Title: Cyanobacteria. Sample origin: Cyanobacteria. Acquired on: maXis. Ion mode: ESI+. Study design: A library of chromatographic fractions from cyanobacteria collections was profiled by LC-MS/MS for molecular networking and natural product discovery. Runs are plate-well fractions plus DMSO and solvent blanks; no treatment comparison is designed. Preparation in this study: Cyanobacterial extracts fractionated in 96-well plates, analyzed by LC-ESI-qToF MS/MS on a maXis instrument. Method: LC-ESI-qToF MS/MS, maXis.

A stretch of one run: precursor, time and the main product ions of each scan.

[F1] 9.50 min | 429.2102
STRONG: 218.1027, 219.1037, 226.9497, 429.2043. MEDIUM: 116.0517, 119.0825, 134.9627, 158.9607, 172.1137, 205.1997, 220.0991, 221.1856, 229.0208, 261.0493, 295.1084, 322.9476, 329.1973, 347.2511, 359.2250, 362.9193, 390.1817, 397.7307, 416.2676, 427.2418, 427.3003. WEAK: 159.9769, 173.1357, 196.1165.

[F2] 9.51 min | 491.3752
STRONG: 145.0185, 149.0550, 177.0862, 179.1127, 183.0604, 207.0942, 220.9312, 222.8998, 226.9533, 249.1091, 270.3221, 288.9265, 337.2335, 352.9131, 353.7986, 403.7387, 419.0945, 472.8002, 475.7129, 488.3290, 489.2825, 489.3177, 489.6700, 489.8153. MEDIUM: 207.1400, 230.7983, 393.2936, 489.4674.

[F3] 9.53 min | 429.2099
STRONG: 218.1036, 429.2038. MEDIUM: 116.0535, 219.1048, 220.0975, 226.9502. WEAK: 119.9203, 156.1364, 158.9650, 162.0384, 172.1136, 174.1220, 181.7973, 218.0155, 221.1057, 231.1132, 256.0771, 294.9380, 309.2723, 327.3155, 332.7716, 361.2427, 362.2042, 380.7341, 396.3036, 415.2583, 427.2522, 427.2984.

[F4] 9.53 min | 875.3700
STRONG: 156.1372, 423.1550, 429.2023, 466.5323, 469.1415, 470.1455, 471.1408, 472.1435. MEDIUM: 157.1398, 172.1130, 218.1018, 226.9523, 311.2249, 327.9460, 424.1598, 425.1516, 425.8819, 431.2174, 441.1667, 467.5372, 469.2884, 473.0928, 875.3657. WEAK: 128.1426, 158.9656, 219.0923, 494.5671, 605.9207.

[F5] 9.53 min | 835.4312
STRONG: 218.1026, 429.2029, 430.2034. MEDIUM: 219.1050, 220.0984, 226.9497, 295.0781, 389.1883, 431.2009, 522.6001, 702.8637. WEAK: 116.0508, 173.0731, 210.0926, 216.9823, 218.0507, 237.2164, 256.0733, 383.2158, 426.6790, 428.8278, 430.3685, 430.9736, 737.0538, 748.4226, 771.4698, 772.5549, 818.2407.

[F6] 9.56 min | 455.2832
STRONG: 345.2401, 346.2424, 373.2717, 374.2707, 455.2770. MEDIUM: 117.0693, 149.0879, 149.1278, 184.8856, 199.1695, 203.9162, 205.1573, 310.2567, 311.6711, 317.2793, 322.8731, 347.2598, 351.2880, 360.2411, 371.2447, 375.3091, 388.8469, 398.3071, 414.2723, 417.7844, 441.3316, 452.2186, 453.5486.

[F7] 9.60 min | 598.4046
STRONG: 595.3851, 596.3826, 598.3969. MEDIUM: 120.9882, 139.0768, 226.9493, 235.1239, 237.1516, 271.1326, 276.1533, 286.1526, 303.1582, 336.2581, 350.2659, 394.3124, 402.2563, 424.9000, 460.9483, 510.8668, 529.0145, 534.3517, 562.3595, 587.3965, 588.9169, 592.4432, 595.0571, 595.1882, 596.8876.

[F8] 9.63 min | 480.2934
STRONG: 53.0834, 111.9622, 117.0562, 134.1040, 156.1412, 193.0848, 217.1110, 229.2649, 233.1020, 245.1159, 295.1564, 297.0572, 303.2568, 309.1844, 313.1904, 344.2137, 349.8045, 392.1934, 397.9055, 411.2478, 437.4760, 477.2298, 478.3158, 478.5302, 478.7304.

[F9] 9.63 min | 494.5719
STRONG: 116.0528, 132.9885, 133.0849, 158.9591, 171.1329, 203.9017, 220.9342, 226.9483, 263.0922, 264.2847, 283.1696, 288.9175, 291.7912, 293.2004, 298.1628, 361.0305, 362.9238, 425.1342, 429.3261, 431.1963, 437.2388, 453.7896, 461.0727, 471.2610, 480.4128, 483.3181, 492.2963, 492.5445.

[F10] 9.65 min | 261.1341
STRONG: 208.1324, 259.0800, 259.1180, 259.2755.

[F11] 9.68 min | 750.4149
STRONG: 709.3812, 710.3773, 711.3813. MEDIUM: 147.0799, 157.0977, 226.9449, 233.9080, 242.9179, 273.0535, 288.9188, 299.0226, 339.1149, 346.7885, 442.8752, 454.2816, 483.9485, 509.3391, 521.3116, 556.3022, 680.4910, 693.3336, 709.4570, 711.0695, 712.3874, 736.4373, 747.4645, 747.8422, 748.4872.

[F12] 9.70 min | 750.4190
STRONG: 709.3805, 710.3887, 711.3777. MEDIUM: 129.9896, 169.8853, 177.0755, 200.9538, 226.9531, 235.1400, 247.2078, 267.8393, 271.0801, 283.8563, 313.1372, 317.2076, 329.8691, 376.1955, 392.3288, 424.1618, 430.8955, 474.9445, 488.1690, 653.3572, 683.4215, 693.3544, 712.3749, 747.8566, 750.4117.

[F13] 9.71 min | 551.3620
STRONG: 111.0772, 192.0655, 197.1351, 197.9799, 215.0891, 232.1365, 235.1238, 243.9423, 276.1599, 284.9135, 288.9218, 336.2618, 375.2002, 407.7515, 413.2922, 417.2405, 461.2603, 477.0897, 481.2523, 482.2711, 485.2886, 487.8481, 507.2654, 513.8445, 543.3838, 548.5457, 549.2714, 549.3193.

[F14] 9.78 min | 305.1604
STRONG: 305.1573. MEDIUM: 154.0869, 243.2249, 293.7697, 303.1059, 303.1542. WEAK: 100.9588, 161.1345, 165.1228, 187.0920, 223.1019, 250.9931, 285.2094, 285.2833, 287.2364.

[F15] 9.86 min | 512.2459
STRONG: 446.2777, 508.5673, 509.5683, 510.3425, 510.5549. MEDIUM: 123.0746, 144.0565, 157.0799, 158.0968, 161.1191, 226.9592, 231.1730, 239.9363, 256.2669, 262.1499, 305.9866, 306.8994, 328.8431, 342.1794, 353.9030, 413.2555, 414.3040, 446.7782, 467.3152, 469.3223, 507.7986, 508.5320, 509.2517.

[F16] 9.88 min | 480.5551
STRONG: 480.5480. MEDIUM: 166.0856, 173.0805, 188.1113, 256.3088, 271.3152, 278.1444, 301.1355, 333.2646, 413.2612, 431.7950, 439.3047, 441.3285, 442.3636, 478.3239. WEAK: 134.1568, 147.0410, 197.9686, 284.8159, 309.9053, 401.9806, 414.2532, 442.3169, 447.3379, 456.4510, 463.2541, 477.3024, 478.5404.

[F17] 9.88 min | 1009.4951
STRONG: 226.9499, 536.2021, 537.2128, 538.1993, 539.1996. MEDIUM: 186.1320, 233.1108, 239.1170, 265.1683, 265.9500, 294.9337, 324.1429, 327.9270, 362.9460, 388.2455, 409.1671, 469.2749, 498.9173, 523.0935, 570.8581, 573.3192, 637.3460, 818.3125, 847.5715, 874.9820, 974.2888, 1001.6194, 1009.4887.

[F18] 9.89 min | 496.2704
STRONG: 226.9491, 494.5652. MEDIUM: 155.0833, 158.9639, 173.1198, 211.1116, 212.8851, 240.1368, 262.2563, 268.2910, 272.3233, 284.1781, 294.9406, 301.1527, 349.2676, 350.1800, 362.9188, 383.1914, 386.9876, 429.1687, 450.2302, 455.3546, 458.9376, 463.7682, 479.3526, 493.3316, 493.5431, 494.2977.

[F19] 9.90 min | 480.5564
STRONG: 167.1901, 185.0635, 228.2649, 316.7853, 343.0284, 375.2072, 412.7292, 413.2639, 414.2643, 441.3295, 441.3886, 442.3375, 442.4174, 443.3514, 460.8363, 464.5180, 474.7875, 477.2619, 478.1685, 478.2373. MEDIUM: 232.8978, 256.3037, 277.9583, 288.9213, 329.2326, 415.2804, 441.2502, 444.4920.

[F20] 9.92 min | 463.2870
STRONG: 117.0731, 134.1013, 189.0868, 226.9530, 256.9585, 294.1409, 343.2017, 373.2129, 389.2260, 393.2104, 419.2932, 423.2638, 423.4685, 431.9517, 461.2537, 463.2848.

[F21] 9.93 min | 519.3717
STRONG: 106.0691, 189.0842, 246.9322, 270.3123, 271.3158, 271.3420, 275.1649, 319.1384, 332.0846, 338.9638, 347.1621, 351.3651, 382.8346, 384.1931, 455.2991, 468.9211, 470.2452, 477.4108, 485.2829, 485.7923, 485.8230, 488.3373, 503.2980, 516.3748, 517.2292, 517.2988, 517.3757, 517.8171.

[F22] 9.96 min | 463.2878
STRONG: 123.0791, 144.0327, 190.1176, 212.1048, 235.1269, 243.1317, 251.0150, 260.9335, 269.8626, 288.9185, 304.3667, 316.8214, 373.7214, 375.1039, 387.3130, 393.2009, 394.1742, 394.2039, 460.2735, 461.1709, 461.2914, 461.3261, 463.2878.

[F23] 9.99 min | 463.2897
STRONG: 124.9719, 147.0821, 184.8879, 186.0887, 226.9432, 242.2852, 265.9663, 295.1321, 346.7843, 383.1994, 389.7176, 393.2168, 420.3011, 426.8096, 439.7806, 460.2726, 461.2602, 461.2922.

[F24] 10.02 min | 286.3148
STRONG: 286.3110. MEDIUM: 284.2950. WEAK: 90.9701, 109.1019, 110.0999, 149.0197, 149.0950, 153.1268, 163.1468, 171.2111, 194.8700, 207.1688, 217.1140, 222.2586, 233.8989, 239.2252, 244.8854, 270.1834, 281.9218, 284.3290.

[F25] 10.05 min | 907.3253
STRONG: 172.1143, 439.1363, 485.1197, 486.1226, 487.1166, 522.5913. MEDIUM: 116.0510, 173.1150, 218.1051, 226.9516, 430.9104, 440.1373, 441.1307, 442.1387, 463.1351, 488.1179, 489.1150, 489.1577, 490.1080, 566.8891, 770.8467, 903.5532, 905.5717. WEAK: 362.9288, 442.8754, 480.5559, 490.3004, 523.6076.

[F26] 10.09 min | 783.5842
STRONG: 393.2986, 394.2997, 413.2629, 414.2674. MEDIUM: 226.9498, 281.1721, 301.1423, 395.2977, 781.6995. WEAK: 89.9650, 158.9655, 181.0066, 189.0132, 230.9318, 265.9556, 306.8866, 313.1240, 315.1010, 349.7158, 364.1882, 390.3162, 394.3649, 413.3297, 432.9097, 578.8433, 581.8495, 743.9813, 780.4919.

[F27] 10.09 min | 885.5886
STRONG: 413.2642, 495.3000, 496.3018. MEDIUM: 414.2690, 494.5655, 885.5768. WEAK: 226.9520, 301.1408, 362.9191, 415.2716, 492.5559, 495.5281, 495.5736, 496.5674, 496.9070, 497.3070, 498.8949.

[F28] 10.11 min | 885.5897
STRONG: 413.2631, 495.2984, 496.3029. MEDIUM: 414.2659, 494.5627, 495.5633, 497.3044. WEAK: 105.0652, 171.0000, 226.9506, 250.0195, 294.9339, 301.1429, 362.9214, 393.7869, 414.3077, 415.2744, 430.9142, 430.9644, 447.6581, 451.3249, 455.2996, 494.3004, 496.5620, 498.9042, 511.9288, 817.5217, 885.5769.

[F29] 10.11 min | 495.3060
STRONG: 226.9494, 288.9083, 492.2997, 492.5515. MEDIUM: 76.9369, 90.9756, 149.1264, 160.9954, 175.1052, 218.0767, 220.9399, 230.1545, 249.1203, 252.8756, 256.0696, 259.0304, 289.9207, 290.8058, 325.2225, 362.9294, 394.4348, 425.2815, 440.3860, 457.3574, 463.2800, 493.2611, 493.5610, 493.7386.

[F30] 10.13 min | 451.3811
STRONG: 413.2629. MEDIUM: 176.1595, 301.1413, 307.2591, 375.2824, 414.2621. WEAK: 189.0125, 211.0819, 311.2967, 317.1696, 325.1566, 335.2429, 347.2420, 353.3030, 385.1834, 395.3389, 413.1609, 416.8099, 419.2473, 429.3692, 448.4314, 449.1608, 449.1987, 449.2844.

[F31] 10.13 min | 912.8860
STRONG: 522.5930, 523.5957. MEDIUM: 226.9465, 315.1925, 413.2655, 414.2640, 524.5970, 527.3564. WEAK: 129.9845, 137.0580, 159.9661, 189.0098, 271.3183, 294.9326, 341.2054, 385.0233, 415.2673, 490.2552, 522.8641, 525.3227, 571.8456, 599.3346, 633.4306, 648.8207, 664.9805, 770.8416, 841.7899, 910.0940.

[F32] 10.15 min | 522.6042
STRONG: 130.0531, 130.1591, 178.1098, 184.8864, 226.9590, 232.1212, 242.2913, 252.8806, 265.1716, 270.3116, 320.8682, 341.0816, 351.0409, 365.7040, 388.8511, 451.3646, 452.3826, 453.8906, 455.3055, 458.2036, 475.2740, 476.4680, 487.2853, 488.2611, 498.6017, 516.3512, 520.3233, 520.5890.

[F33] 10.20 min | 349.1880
STRONG: 111.0435, 129.9872, 160.1328, 173.1275, 173.9167, 194.1479, 213.0041, 251.1914, 341.0889, 347.1271, 347.1586, 347.2578.

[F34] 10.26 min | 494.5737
STRONG: 90.9831, 184.8848, 203.9154, 220.9247, 223.1133, 226.9519, 252.8784, 256.2730, 260.8590, 285.8106, 290.1676, 307.2234, 325.1681, 356.3292, 360.9425, 362.9137, 391.3059, 423.1532, 427.1955, 427.8045, 455.3485, 463.2663, 463.7205, 474.3149, 491.1982, 492.2530, 492.5421, 492.7963.

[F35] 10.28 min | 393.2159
STRONG: 129.9874, 149.0234, 226.9473, 241.0755, 245.1500, 247.1328, 267.1721, 391.1533, 391.1995.

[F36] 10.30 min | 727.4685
STRONG: 727.4620. MEDIUM: 158.9640, 185.8938, 186.1191, 226.9524, 252.8689, 282.0893, 337.0990, 385.1705, 406.9011, 421.3353, 487.3440, 507.2668, 512.3267, 524.8257, 545.5215, 554.7925, 592.8218, 595.3889, 657.3616, 681.4217, 691.3130, 696.6083, 723.4696, 724.4219, 724.5087, 725.4413, 725.4808.

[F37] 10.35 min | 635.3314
STRONG: 158.9629, 172.1157, 226.8781, 226.9487, 228.0428, 233.1048, 287.1518, 300.1935, 301.1459, 313.2675, 315.2185, 362.9219, 430.9150, 431.9137, 432.9043, 461.2354, 473.2370, 483.3044, 498.8900, 561.2806, 562.2835, 563.3067, 564.2886, 566.1272, 569.3166, 592.2589, 632.3466, 633.4471.

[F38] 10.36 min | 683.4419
STRONG: 683.4317. MEDIUM: 138.0272, 158.9639, 158.9815, 211.0770, 226.9478, 259.2387, 283.1893, 293.8240, 295.1355, 308.1945, 334.1701, 341.2141, 345.2036, 366.8049, 369.1070, 396.0373, 405.1313, 495.2788, 506.6155, 515.7546, 518.3024, 557.4239, 613.3419, 647.3793, 679.4987, 680.4723, 681.3900.

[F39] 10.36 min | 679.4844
STRONG: 115.0813, 149.0170, 200.9555, 201.0892, 243.1192, 257.2270, 258.1215, 272.0903, 275.1652, 294.1346, 305.1483, 308.1246, 327.2535, 336.9263, 346.7880, 388.0731, 412.0104, 421.3013, 426.7603, 472.5792, 494.8581, 510.8531, 543.0590, 609.5783, 634.4354, 677.4172, 677.5031, 677.7394.

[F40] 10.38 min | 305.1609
STRONG: 305.1569. MEDIUM: 188.9971, 204.1576, 237.9739, 303.1061, 303.1472.

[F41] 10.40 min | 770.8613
STRONG: 226.9507, 293.7188, 362.9254, 430.9117, 566.8890, 634.8679. MEDIUM: 158.9592, 164.0786, 216.9235, 227.9566, 330.0034, 363.9333, 420.2365, 428.2672, 430.9832, 455.2791, 496.8400, 498.9082, 551.3563, 565.8441, 605.2874, 673.7379, 702.8694, 704.2768, 767.5416, 768.4994, 768.6736, 769.2499.

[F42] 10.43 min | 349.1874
STRONG: 140.1069, 183.1818, 232.8196, 258.0867, 281.9017, 284.1585, 347.0036, 347.1258, 347.1630, 347.2543.

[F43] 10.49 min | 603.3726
STRONG: 603.3652. MEDIUM: 156.1361, 175.1606, 183.0630, 184.0580, 184.8879, 197.9743, 226.9509, 234.1574, 294.9339, 301.2082, 325.1974, 354.7874, 359.2173, 364.9244, 375.8250, 401.9529, 415.2934, 470.9150, 492.2230, 537.9600, 557.4099, 566.9232, 599.6003, 600.4442, 600.5266, 600.8485, 601.3490.

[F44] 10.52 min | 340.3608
STRONG: 168.0226, 227.1299, 228.9121, 239.0924, 294.8209, 298.2894, 323.1725, 338.1071, 338.2755.

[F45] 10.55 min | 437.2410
STRONG: 137.0607, 146.9830, 169.8073, 173.0803, 182.9712, 184.8874, 195.1224, 200.1108, 215.8923, 218.1293, 252.8779, 267.1618, 285.3096, 298.9771, 301.1283, 305.1514, 315.1581, 369.8410, 379.2120, 399.2436, 406.7147, 410.8110, 418.2711, 433.2351, 434.2216, 434.2968, 435.1345, 435.2848.

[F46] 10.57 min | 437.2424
STRONG: 147.1158, 166.0958, 184.8860, 186.0284, 187.1353, 196.0717, 197.0762, 220.1387, 226.9485, 227.9585, 252.8757, 287.1989, 301.1734, 303.1592, 318.8684, 320.8640, 321.8579, 323.8634, 363.3328, 371.1532, 372.1534, 382.8953, 398.1033, 406.2254, 426.2380, 434.2858, 435.1917, 435.2661.

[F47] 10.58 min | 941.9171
STRONG: 522.5942, 523.5952. MEDIUM: 173.1014, 200.9460, 226.9554, 265.9735, 362.9214, 396.9168, 430.9076, 480.7740, 524.6001, 526.8235, 671.4548. WEAK: 158.9714, 205.1081, 301.1803, 317.8031, 332.8251, 422.2084, 439.2796, 442.3036, 467.5260, 524.8200, 525.3125, 562.0475, 607.2853, 793.2739, 893.4343.

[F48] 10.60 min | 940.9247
STRONG: 522.5931, 523.5933. MEDIUM: 218.9148, 226.9470, 258.0924, 265.9612, 296.9981, 408.9575, 430.9146, 442.8531, 443.9553, 524.5970, 525.3889, 566.8698, 651.4308, 721.8605, 729.8661, 770.8557. WEAK: 174.9391, 301.1697, 481.2932, 491.0352, 498.8821, 523.3938, 542.9238, 582.9230, 607.4370, 927.5979.

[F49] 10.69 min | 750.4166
STRONG: 709.3792, 710.3815, 711.3787. MEDIUM: 712.3813. WEAK: 226.9502, 653.3177, 655.3152, 693.3474, 695.3474, 713.3820.

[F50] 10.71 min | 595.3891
STRONG: 595.3812. MEDIUM: 122.0940, 158.9639, 173.0775, 174.0874, 184.8857, 200.1025, 226.9459, 252.8766, 254.1431, 271.1441, 273.1319, 294.9337, 295.1833, 306.8959, 361.2871, 362.9324, 388.8731, 389.8471, 402.9388, 438.3416, 456.8414, 471.2646, 525.2905, 530.9017, 592.6219, 593.3726, 593.4353.

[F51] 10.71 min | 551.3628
STRONG: 175.1156, 176.1232, 194.1313, 199.0900, 210.1151, 213.0099, 221.1439, 226.9470, 241.0444, 273.1220, 275.1519, 303.2603, 311.1995, 371.0978, 401.9207, 419.2814, 442.3008, 454.8748, 466.2231, 469.2039, 481.2585, 486.3586, 503.4211, 548.3569, 549.3410, 549.3795, 549.4233, 549.8326.
